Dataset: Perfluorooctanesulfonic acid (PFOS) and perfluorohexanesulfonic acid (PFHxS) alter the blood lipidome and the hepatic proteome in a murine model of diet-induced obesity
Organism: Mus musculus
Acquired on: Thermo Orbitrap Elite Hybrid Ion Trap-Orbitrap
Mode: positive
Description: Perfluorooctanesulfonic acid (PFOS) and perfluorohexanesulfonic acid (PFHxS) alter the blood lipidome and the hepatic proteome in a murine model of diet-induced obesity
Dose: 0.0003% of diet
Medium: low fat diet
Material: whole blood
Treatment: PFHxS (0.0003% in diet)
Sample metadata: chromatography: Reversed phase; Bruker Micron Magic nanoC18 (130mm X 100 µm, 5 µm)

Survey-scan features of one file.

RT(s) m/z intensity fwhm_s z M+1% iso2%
2468 355.535 4.2e3 29 - - -
2468 355.424 4.2e3 28 - - -
2468 575.411 4.0e3 28 - - -
2468 752.606 4.0e3 33 - - -
2468 1117.282 3.9e3 16 - - -
2468 913.192 3.9e3 18 - - -
2468 743.191 3.9e3 48 1 65 -
2468 679.154 3.9e3 16 - - -
2468 619.097 3.9e3 30 3 106 -
2468 730.573 3.7e3 35 1 57 -
2468 727.142 3.7e3 38 - - -
2468 354.694 3.7e3 28 - - -
2468 354.599 3.7e3 22 - - -
2468 567.067 3.6e3 18 - - -
2468 605.135 3.6e3 30 - - -
2468 475.038 3.6e3 41 - - -
2468 355.418 3.6e3 20 - - -
2468 354.720 3.5e3 26 - - -
2468 414.057 3.5e3 35 - - -
2468 355.530 3.5e3 18 - - -
2468 639.071 3.4e3 39 - - -
2468 354.805 3.4e3 26 - - -
2468 1146.324 3.4e3 30 1 103 69
2468 354.621 3.4e3 35 - - -
2468 790.558 3.3e3 16 - - -
2468 834.219 3.3e3 35 1 53 75
2468 1191.303 3.3e3 39 - - -
2468 1221.344 3.3e3 18 1 87 51
2468 713.090 3.2e3 30 - - -
2468 728.142 3.1e3 16 - - -
2468 609.987 3.1e3 38 - - -
2468 355.387 3.1e3 18 - - -
2468 603.156 3.0e3 18 - - -
2468 354.752 3.0e3 20 - - -
2468 355.433 2.9e3 33 - - -
2468 400.005 2.9e3 37 - - -
2468 354.714 2.8e3 39 - - -
2468 745.592 2.8e3 30 - - -
2468 355.361 2.8e3 22 - - -
2468 683.007 2.8e3 48 - - -
